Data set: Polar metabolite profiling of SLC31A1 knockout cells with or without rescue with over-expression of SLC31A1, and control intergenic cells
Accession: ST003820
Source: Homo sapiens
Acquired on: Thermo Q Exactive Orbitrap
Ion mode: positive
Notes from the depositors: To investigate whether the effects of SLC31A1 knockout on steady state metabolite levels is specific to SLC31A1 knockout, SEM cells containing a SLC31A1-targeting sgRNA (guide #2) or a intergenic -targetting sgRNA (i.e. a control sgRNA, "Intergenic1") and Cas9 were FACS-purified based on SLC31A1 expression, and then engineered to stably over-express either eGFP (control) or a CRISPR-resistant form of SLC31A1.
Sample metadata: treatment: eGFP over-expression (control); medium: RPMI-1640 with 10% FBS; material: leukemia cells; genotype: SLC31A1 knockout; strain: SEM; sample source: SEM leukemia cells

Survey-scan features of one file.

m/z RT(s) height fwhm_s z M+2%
495.063 525 8.7e5 11 - -
164.084 525 7.4e5 10 - -
260.088 525 4.9e5 11 - -
328.114 525 4.8e5 16 - -
607.060 525 4.4e5 6 - -
552.060 525 4.4e5 10 - -
172.072 525 4.0e5 10 - -
250.092 525 3.9e5 27 - -
658.066 525 3.0e5 8 - -
237.108 525 2.7e5 19 - -
452.044 525 2.7e5 10 - -
662.061 525 2.7e5 8 - -
292.103 527 2.3e6 11 1 -
161.056 527 1.8e6 13 - -
332.095 527 9.2e5 11 - -
332.147 527 9.1e5 16 - -
84.044 527 7.6e5 22 - -
80.948 527 6.2e5 19 - -
107.065 528 2.4e6 11 - -
78.067 528 2.0e6 11 - -
129.139 528 1.5e6 22 - -
133.073 528 9.0e5 8 - -
518.039 528 5.7e5 8 - -
230.077 528 5.0e5 14 - -
103.058 528 4.5e5 10 - -
284.123 528 3.5e5 14 - -
164.091 530 2.1e6 19 - -
132.060 530 1.9e6 8 - -
439.065 530 1.7e6 10 - -
385.154 530 1.5e6 6 - -
157.074 530 1.4e6 10 - -
258.000 530 1.4e6 17 - -
422.050 530 1.4e6 5 - -
133.063 530 1.2e6 16 - -
305.084 530 1.1e6 6 - -
344.074 530 1.1e6 13 - -
388.080 530 1.0e6 10 - -
259.025 530 9.5e5 10 - -
446.160 530 8.7e5 6 - -
132.058 530 7.8e5 17 - -
377.050 530 7.3e5 29 - -
387.084 530 7.0e5 8 - -
132.025 530 6.7e5 5 - -
240.142 530 6.3e5 22 - -
164.029 530 6.1e5 6 - -
457.139 530 5.8e5 10 - -
124.073 530 5.4e5 10 - -
247.973 530 5.2e5 17 - -
268.036 530 4.8e5 6 - -
117.076 530 4.7e5 13 - -
229.118 530 3.8e5 40 - -
213.094 530 3.5e5 21 - -
117.082 530 3.3e5 11 - -
212.165 530 3.3e5 78 - -
121.063 530 2.7e5 10 - -
125.000 531 2.5e6 13 - -
132.071 531 2.2e6 17 - -
283.110 531 1.8e6 16 - -
132.070 531 1.7e6 19 - -
296.066 531 1.5e6 11 - -
397.155 531 1.4e6 6 - -
176.092 531 1.3e6 11 - -
348.070 531 1.3e6 8 - -
102.128 531 1.2e6 116 - -
440.944 531 9.3e5 6 - -
384.066 531 8.8e5 6 - -
268.104 531 7.6e5 11 - -
258.157 531 7.5e5 16 - -
414.065 531 7.3e5 13 - -
258.136 531 6.6e5 17 - -
138.066 531 6.4e5 13 - -
298.097 531 5.8e5 22 - -
71.073 531 5.2e5 5 - -
167.092 531 4.7e5 13 - -
178.058 531 4.1e5 8 - -
90.091 531 3.0e5 53 - -
219.134 531 2.7e5 17 - -
251.124 533 2.4e6 16 - -
114.066 533 2.1e6 17 - -
135.095 533 1.8e6 14 - -
389.179 533 8.7e5 8 - -
515.213 533 8.7e5 8 - -
270.110 533 7.4e5 13 - -
318.077 533 5.9e5 10 - -
115.050 533 5.2e5 10 - -
196.064 533 5.1e5 14 - -
256.985 533 4.0e5 10 - -
179.081 533 3.7e5 62 - -
114.111 533 3.0e5 57 - -
91.736 533 2.3e5 13 - -
258.223 535 1.1e6 17 - -
132.117 535 6.3e5 11 - -
376.077 535 5.1e5 10 - -
132.036 535 5.0e5 13 - -
145.133 535 4.3e5 13 - -
182.033 535 4.0e5 40 - -
687.148 535 2.6e5 17 - -
258.128 536 2.3e6 14 - -
132.072 536 2.1e6 16 - -
258.088 536 1.6e6 14 - -
666.132 536 1.2e6 14 1 -
132.083 536 7.3e5 13 - -
98.984 536 6.6e5 19 - -
132.106 536 5.4e5 22 - -
367.066 536 4.2e5 6 - -
109.076 536 3.0e5 29 - -
432.144 538 1.6e6 11 - -
132.087 538 7.4e5 14 - -
100.112 538 6.0e5 30 - -
304.114 538 4.8e5 16 - -
258.055 538 4.2e5 10 - -
406.213 538 3.9e5 8 - -
290.135 538 3.9e5 14 - -
431.148 538 3.8e5 8 - -
172.072 538 2.7e5 10 - -
134.070 539 1.7e6 19 - -
104.103 539 1.0e6 11 - -
217.129 539 4.4e5 21 - -
134.072 539 4.3e5 16 - -
185.116 539 4.2e5 14 - -
230.096 539 2.0e5 11 - -
104.110 541 8.8e5 18 - -
212.103 541 6.6e5 19 - -
141.139 541 5.5e5 120 - -
309.129 541 3.8e5 10 - -
84.064 541 3.4e5 112 - -
132.048 541 3.1e5 10 - -
270.054 541 2.5e5 27 - -
104.102 542 1.2e6 6 - -
211.019 542 8.3e5 8 - -
268.104 542 6.1e5 8 - -
131.082 542 5.7e5 37 - -
182.084 542 5.4e5 21 - -
104.079 542 4.1e5 14 - -
158.092 542 3.3e5 13 - -
104.113 542 2.9e5 6 - -
405.210 544 1.4e6 21 - -
123.989 544 4.6e5 14 - -
104.136 544 4.0e5 18 - -
175.119 544 3.9e5 14 - -
358.072 544 3.3e5 24 - -
194.102 544 2.9e5 11 - -
161.092 544 2.7e5 11 - -
440.943 544 2.2e5 11 - -
211.072 544 2.1e5 13 - -
165.095 544 2.0e5 10 - -
207.098 544 1.9e5 11 - -
127.087 544 1.8e5 14 - -
188.103 546 1.7e6 11 - -
371.042 546 1.5e6 21 - -
194.066 546 1.5e6 17 - -
141.999 546 1.4e6 14 - -
218.113 546 7.7e5 29 - -
216.098 546 7.6e5 16 - -
278.125 546 6.5e5 17 - -
104.112 546 5.3e5 16 - -
119.045 546 4.6e5 18 - -
228.098 546 4.5e5 22 - -
162.076 546 4.2e5 16 - -
101.017 546 3.4e5 25 - -
128.107 546 3.4e5 21 - -
192.087 546 3.3e5 16 - -
290.269 546 3.1e5 35 - -
284.197 546 2.8e5 27 - -
399.033 546 2.7e5 10 - -
156.113 546 2.6e5 22 - -
224.076 546 2.3e5 10 - -
229.199 546 2.3e5 45 - -
373.040 546 2.2e5 8 - -
189.123 546 2.2e5 18 - -
143.045 546 2.1e5 11 - -
153.113 546 2.1e5 11 - -
182.092 546 2.0e5 14 - -
214.082 546 2.0e5 8 - -
174.076 546 1.9e5 6 - -
246.108 546 1.8e5 11 - -
377.203 547 7.0e5 13 - -
193.097 547 4.4e5 14 - -
104.078 547 3.2e5 19 - -
104.135 547 2.9e5 19 - -
115.095 547 2.7e5 11 - -
185.963 547 2.6e5 10 - -
237.108 547 2.4e5 8 - -
198.113 547 2.1e5 46 - -
269.124 547 2.1e5 10 - -
158.117 547 1.9e5 13 - -
104.111 549 1.1e6 16 - -
230.113 549 5.7e5 14 - -
106.111 549 4.3e5 21 - -
220.129 549 2.1e5 8 - -
104.113 549 1.9e5 8 - -
245.113 549 1.9e5 13 - -
125.082 549 1.8e5 11 - -
273.254 549 1.7e5 11 - -
248.035 550 2.3e6 14 - -
329.145 550 7.9e5 13 - -
157.097 550 3.5e5 30 - -
242.113 550 2.9e5 29 - -
502.137 550 2.8e5 11 - -
399.188 550 2.2e5 24 - -
